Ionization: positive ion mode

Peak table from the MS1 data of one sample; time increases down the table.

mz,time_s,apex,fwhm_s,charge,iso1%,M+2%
236.070,460,4.1e3,3,-,-,-
443.213,460,1.7e4,2,-,-,-
469.313,460,1.5e4,3,1,20,-
552.401,460,1.1e4,4,1,27,-
574.382,460,2.3e4,3,1,26,-
506.359,460,8.8e3,4,-,-,-
511.200,460,7.0e3,2,1,32,-
544.374,460,5.4e3,6,-,-,-
400.305,460,5.0e3,20,-,-,-
909.547,460,4.6e3,5,1,59,-
605.548,461,1.7e4,16,1,38,-
577.518,461,1.5e4,5,1,46,-
437.194,461,1.3e4,7,-,-,-
259.239,461,8.6e3,3,-,-,-
385.178,461,8.5e3,5,-,-,-
790.550,461,6.8e3,4,-,-,-
369.347,461,6.6e3,3,-,-,-
689.399,461,6.5e3,3,1,34,-
757.390,461,5.6e3,3,1,42,-
625.516,461,5.5e3,27,1,56,-
770.582,461,5.1e3,5,-,-,-
502.323,461,4.2e3,2,-,-,-
377.322,461,4.0e3,3,-,-,-
280.098,461,4.0e3,2,-,-,-
438.296,461,3.8e3,8,-,-,-
118.064,461,3.1e4,25,-,-,-
627.532,461,2.1e4,16,1,40,29
603.533,461,2.0e4,14,1,36,-
727.565,461,1.9e4,4,1,40,-
189.163,461,1.8e4,3,-,-,-
703.571,461,1.8e4,5,-,-,-
832.579,461,1.7e4,5,-,-,-
546.485,461,1.7e4,4,1,39,-
149.132,461,1.5e4,3,-,-,-
734.566,461,1.5e4,34,-,-,-
179.142,461,1.4e4,3,-,-,-
207.174,461,1.3e4,3,-,-,-
133.099,461,1.3e4,3,-,-,-
746.597,461,1.2e4,19,1,44,-
344.241,461,1.2e4,4,1,37,-
744.567,461,1.1e4,31,-,-,-
614.452,461,1.0e4,3,1,46,-
498.449,461,9.6e3,2,-,-,-
723.493,461,9.6e3,4,-,-,-
341.163,461,8.2e3,4,-,-,-
259.242,461,8.2e3,2,-,-,-
165.125,461,8.2e3,3,-,-,-
776.503,461,7.7e3,4,1,28,-
203.178,461,7.5e3,4,-,-,-
303.217,461,7.1e3,3,1,34,-
121.100,461,6.9e3,3,-,-,-
588.436,461,6.5e3,4,1,43,-
601.514,461,5.9e3,12,-,-,-
181.157,461,5.9e3,2,-,-,-
575.500,461,5.5e3,16,-,-,-
722.508,461,5.5e3,7,-,-,-
219.210,461,5.5e3,4,-,-,-
95.085,461,5.2e3,4,-,-,-
363.290,461,5.1e3,3,-,-,-
735.583,461,5.0e3,31,-,-,-
772.613,461,4.6e3,23,-,-,-
151.109,461,4.5e3,3,-,-,-
745.594,461,4.5e3,5,-,-,-
177.163,461,4.1e3,2,-,-,-
345.241,461,3.9e3,4,-,-,-
766.564,461,2.3e4,4,1,39,-
854.564,461,2.2e4,4,1,43,14
175.146,461,2.1e4,3,1,13,-
161.132,461,1.9e4,3,-,-,-
834.597,461,1.9e4,4,-,-,-
147.116,461,1.6e4,3,-,-,-
461.189,461,1.5e4,4,-,-,-
193.157,461,1.5e4,3,-,-,-
263.530,461,1.5e4,2,-,-,-
624.319,461,1.5e4,15,-,-,-
762.602,461,1.5e4,7,1,16,-
833.645,461,1.4e4,4,-,-,-
163.148,461,1.3e4,3,-,-,-
807.568,461,1.3e4,5,-,-,-
465.234,461,1.1e4,3,-,-,-
221.224,461,1.1e4,3,-,-,-
360.222,461,1.0e4,3,-,-,-
813.681,461,9.7e3,12,1,53,28
105.069,461,9.4e3,3,-,-,-
261.130,461,9.3e3,5,-,-,-
119.084,461,9.1e3,3,-,-,-
543.476,461,9.1e3,3,1,41,-
135.116,461,9.0e3,3,-,-,-
91.054,461,7.5e3,3,-,-,-
724.512,461,7.4e3,4,-,-,-
941.608,461,6.6e3,3,1,53,60
181.160,461,6.4e3,3,-,-,-
414.271,461,6.0e3,9,-,-,-
742.555,461,5.8e3,4,-,-,-
167.141,461,5.6e3,3,-,-,-
740.557,461,5.4e3,2,-,-,-
383.277,461,5.3e3,17,-,-,-
909.539,461,5.0e3,35,1,54,-
561.483,461,5.0e3,2,-,-,-
818.600,461,4.3e3,4,-,-,-
395.350,461,4.2e3,2,-,-,-
860.613,461,4.2e3,4,1,47,-
518.318,461,4.1e3,4,-,-,-
797.622,461,4.1e3,2,-,-,-
455.165,461,3.8e3,3,-,-,-
768.581,462,3.5e4,4,1,32,-
335.165,462,3.1e4,4,1,19,-
393.198,462,3.0e4,3,1,20,-
726.507,462,2.5e4,4,-,-,-
565.312,462,2.2e4,8,1,25,-
835.659,462,2.1e4,4,-,-,-
782.846,462,2.1e4,3,-,-,-
639.389,462,1.4e4,4,1,35,48
836.610,462,1.1e4,5,1,45,24
705.586,462,8.6e3,7,1,42,-
704.521,462,8.2e3,19,-,-,-
109.100,462,7.5e3,3,-,-,-
775.364,462,6.6e3,4,1,46,57
599.502,462,5.3e3,13,1,46,-
536.369,462,5.1e3,3,-,-,-
837.669,462,4.8e3,3,-,-,-
550.426,462,4.7e3,3,-,-,-
741.553,462,4.4e3,4,-,-,-
850.551,462,2.5e4,5,1,39,25
707.374,462,1.9e4,3,-,-,-
794.596,462,1.2e4,4,-,-,-
876.570,462,8.7e3,5,1,50,88
700.489,462,7.3e3,4,-,-,-
457.345,462,6.0e3,4,-,-,-
357.141,462,5.8e3,2,-,-,-
473.141,462,5.2e3,4,-,-,-
362.237,462,5.0e3,12,-,-,-
441.302,462,4.0e3,3,-,-,-
797.591,462,4.0e3,2,-,-,-
798.543,462,1.2e4,5,-,-,-
709.375,462,7.5e3,3,-,-,-
824.548,462,6.8e3,3,-,-,-
600.396,462,5.0e3,3,-,-,-
218.148,462,4.9e3,5,-,-,-
182.961,462,4.5e3,32,-,-,-
339.288,462,1.6e4,4,1,23,-
625.390,462,1.6e4,31,-,-,-
357.300,462,9.2e3,3,1,22,-
820.516,462,4.9e3,5,-,-,-
218.151,462,4.8e3,9,-,-,-
429.298,463,7.2e3,3,-,-,-
670.419,463,3.9e3,9,-,-,-
716.553,463,6.0e3,3,-,-,-
236.070,463,4.5e3,3,-,-,-
407.318,463,4.1e3,3,-,-,-
645.296,464,1.4e4,16,-,-,-
353.264,464,1.1e4,3,-,-,-
538.342,464,8.3e3,24,-,-,-
415.233,464,6.6e3,3,-,-,-
672.521,465,8.4e3,3,1,34,-
577.518,465,7.1e3,18,-,-,-
909.547,465,4.4e3,3,-,-,-
133.063,466,4.2e3,27,-,-,-
234.037,466,1.1e4,1,-,-,-
516.380,467,3.9e3,6,-,-,-
639.289,467,3.9e3,5,1,32,-
492.345,467,1.6e4,3,-,-,-
533.338,467,1.5e4,1,-,-,-
369.335,467,1.1e4,3,1,27,-
628.501,467,9.4e3,3,-,-,-
280.095,467,4.9e3,9,-,-,-
510.585,467,4.3e3,2,-,-,-
554.318,467,1.6e4,4,1,24,-
210.127,468,1.4e4,3,1,15,-
229.139,468,7.7e3,18,-,-,-
472.359,468,5.3e3,3,-,-,-
281.212,468,4.8e3,2,-,-,-
163.100,468,3.8e3,3,-,-,-
516.389,468,4.7e3,4,-,-,-
589.427,468,4.3e3,3,-,-,-
104.106,468,1.7e4,5,1,6,-
584.470,468,9.9e3,3,1,32,-
538.480,468,9.0e3,3,1,35,-
534.387,468,5.2e3,7,-,-,-
236.070,468,4.8e3,3,-,-,-
515.312,468,4.6e3,3,-,-,-
590.357,468,4.6e3,3,-,-,-
387.182,468,7.2e3,3,1,25,41
438.500,468,5.9e3,3,-,-,-
256.263,468,3.8e3,4,-,-,-
331.263,469,2.8e4,3,1,22,-
375.225,469,2.0e4,3,1,20,-
340.290,469,1.2e4,3,-,-,-
665.464,469,9.3e3,89,-,-,-
247.241,469,8.7e3,3,-,-,-
357.299,469,3.6e4,3,1,21,-
265.253,469,2.6e4,3,1,18,-
484.471,469,1.3e4,4,-,-,-
540.445,469,9.3e3,4,1,30,-
441.247,469,7.0e3,3,1,22,-
545.401,469,4.7e3,3,-,-,-
379.282,470,3.3e4,3,1,21,-
234.037,470,1.1e4,3,1,19,-
494.315,470,9.3e3,14,-,-,-
559.366,470,7.4e3,7,-,-,-
